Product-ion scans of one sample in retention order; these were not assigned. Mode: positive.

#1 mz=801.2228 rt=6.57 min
strong (>30%): 801.229 742.570 184.072
medium (5-30%): 795.579 794.557 791.563 790.569 788.551 785.576 773.583 772.575 771.048 743.573 59.063

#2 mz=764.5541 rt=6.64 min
strong (>30%): 764.552 579.534
medium (5-30%): 705.479 184.072
weak (<5%): 623.496 581.492 186.081 185.074

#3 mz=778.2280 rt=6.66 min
strong (>30%): 778.229 760.582 371.100 355.069
medium (5-30%): 761.581 445.119 429.085 341.018 297.082 281.051 223.061 184.073
weak (<5%): 772.608 519.123

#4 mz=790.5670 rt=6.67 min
strong (>30%): 790.571
medium (5-30%): 741.194 731.494 605.549 503.109 445.117 429.089 371.101 355.066 341.016 281.054
weak (<5%): 755.217 607.511 237.079

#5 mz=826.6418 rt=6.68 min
strong (>30%): 768.588
medium (5-30%): 826.630 766.583 184.073
weak (<5%): 707.529

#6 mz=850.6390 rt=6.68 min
strong (>30%): 792.587 763.595 371.104 355.069
medium (5-30%): 850.643 815.248 815.192 762.615 762.580 445.120 429.086 341.021 281.045 184.071

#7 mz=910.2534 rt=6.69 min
strong (>30%): 875.190 875.160 637.093 577.108 445.113 429.090 415.032 371.101 355.066 281.054
medium (5-30%): 859.129 503.096 371.121 341.005

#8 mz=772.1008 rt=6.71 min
strong (>30%): 761.583 760.582 184.073
medium (5-30%): 724.492 723.494 599.503 504.336
weak (<5%): 600.504 505.345 185.076

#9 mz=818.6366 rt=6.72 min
strong (>30%): 760.581
medium (5-30%): 184.073

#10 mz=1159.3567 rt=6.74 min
strong (>30%): 1159.342
medium (5-30%): 762.590 761.582 760.589
weak (<5%): 1155.626 1031.221 834.591 798.535 779.564 774.612 764.595 763.587 504.346 184.074

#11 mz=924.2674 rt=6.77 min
strong (>30%): 924.266 889.231 445.120 429.088 371.102 355.070
medium (5-30%): 519.138 503.107 359.028 341.019 297.083 281.052 266.999 223.064

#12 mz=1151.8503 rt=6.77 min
strong (>30%): 1151.860 782.569 761.586 760.587
medium (5-30%): 783.586 445.125 429.090 415.040 371.104 359.030 355.073 341.018 281.054 184.074

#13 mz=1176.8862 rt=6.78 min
strong (>30%): 1176.883 786.598 760.578
medium (5-30%): 833.563 832.569 811.602 798.617 784.559 783.611 783.573 782.569 762.577 761.590 184.073

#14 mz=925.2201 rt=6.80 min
strong (>30%): 890.231 446.121 445.119 430.090 429.089 372.103 371.101 356.071 355.070 341.018
medium (5-30%): 504.107 342.018 281.051 266.999

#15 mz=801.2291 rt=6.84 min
strong (>30%): 801.222 798.597 786.602 184.074
medium (5-30%): 792.620 791.607 788.609 786.645 786.555 774.608 733.526 603.489 385.265 59.064

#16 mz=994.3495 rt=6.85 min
strong (>30%): 994.338
medium (5-30%): 959.268 959.243 810.575 787.608 786.582 737.212 88.114
weak (<5%): 959.289 810.600 809.585 798.593 786.616 371.101

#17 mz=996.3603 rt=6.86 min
strong (>30%): 961.274 830.072
medium (5-30%): 996.374 810.604 798.629 786.611 735.013 687.924 673.021 355.076 184.071 88.114
weak (<5%): 830.094 810.572

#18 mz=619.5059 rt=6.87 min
strong (>30%): 563.467 563.430 507.379 353.221 351.248 297.150
medium (5-30%): 601.507 562.457 535.424 269.112 243.099 225.092

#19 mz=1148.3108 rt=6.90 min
strong (>30%): 1148.302 371.100
medium (5-30%): 445.119 429.088 355.072
weak (<5%): 810.597 786.605 743.194 669.150 519.158 503.105 341.016 299.075 281.049

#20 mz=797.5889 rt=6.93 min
strong (>30%): 786.593
medium (5-30%): 789.616 788.600 787.603 749.510 625.508 184.073
weak (<5%): 603.527 502.326

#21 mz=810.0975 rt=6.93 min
strong (>30%): 750.510 184.073
medium (5-30%): 808.578 787.603 786.596 626.517 625.509 604.544
weak (<5%): 810.103 773.504 604.522 146.982

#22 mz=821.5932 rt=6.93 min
strong (>30%): 810.603 184.073
medium (5-30%): 814.620 813.627 809.571 808.583 788.608 787.599 786.593 786.571 774.497 773.504 649.527 185.079

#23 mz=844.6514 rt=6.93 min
strong (>30%): 786.598
medium (5-30%): 844.651 184.073

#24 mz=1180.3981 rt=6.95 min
strong (>30%): 787.601 786.600
medium (5-30%): 808.575 788.601 184.073
weak (<5%): 1180.396 809.582 789.602

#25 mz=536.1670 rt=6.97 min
strong (>30%): 536.165 503.108 281.052
medium (5-30%): 519.139 415.035 341.018 326.965 299.062 265.020 221.084 149.045 147.065
weak (<5%): 344.973 207.033

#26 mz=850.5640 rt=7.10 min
strong (>30%): 850.571
medium (5-30%): 791.499 429.087 371.102 355.071
weak (<5%): 815.206 790.496 667.495 503.110 445.120 341.021 297.087 281.052 184.071

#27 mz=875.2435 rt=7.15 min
strong (>30%): 875.242
medium (5-30%): 787.597 601.516 577.509 574.520 59.065
weak (<5%): 835.606 814.506 787.637 787.567 773.632 575.517 367.194 184.078

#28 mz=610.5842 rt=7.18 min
strong (>30%): 610.585
medium (5-30%): 574.520 534.522 313.266 59.062
weak (<5%): 552.540 355.067 312.265 282.266 264.272

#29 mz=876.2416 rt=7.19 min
strong (>30%): 788.610 602.508 184.070
medium (5-30%): 876.255 845.101 845.046 841.193 824.083 534.523 429.091 355.066 355.050

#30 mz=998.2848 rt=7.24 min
strong (>30%): 998.282 963.248 503.106 445.118 429.087 371.100 355.069
medium (5-30%): 519.137 341.017 299.061 297.082 281.050 266.998 223.063

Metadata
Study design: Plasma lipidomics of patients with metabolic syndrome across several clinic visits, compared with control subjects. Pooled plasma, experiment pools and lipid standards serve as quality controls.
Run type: pooled QC
Dataset: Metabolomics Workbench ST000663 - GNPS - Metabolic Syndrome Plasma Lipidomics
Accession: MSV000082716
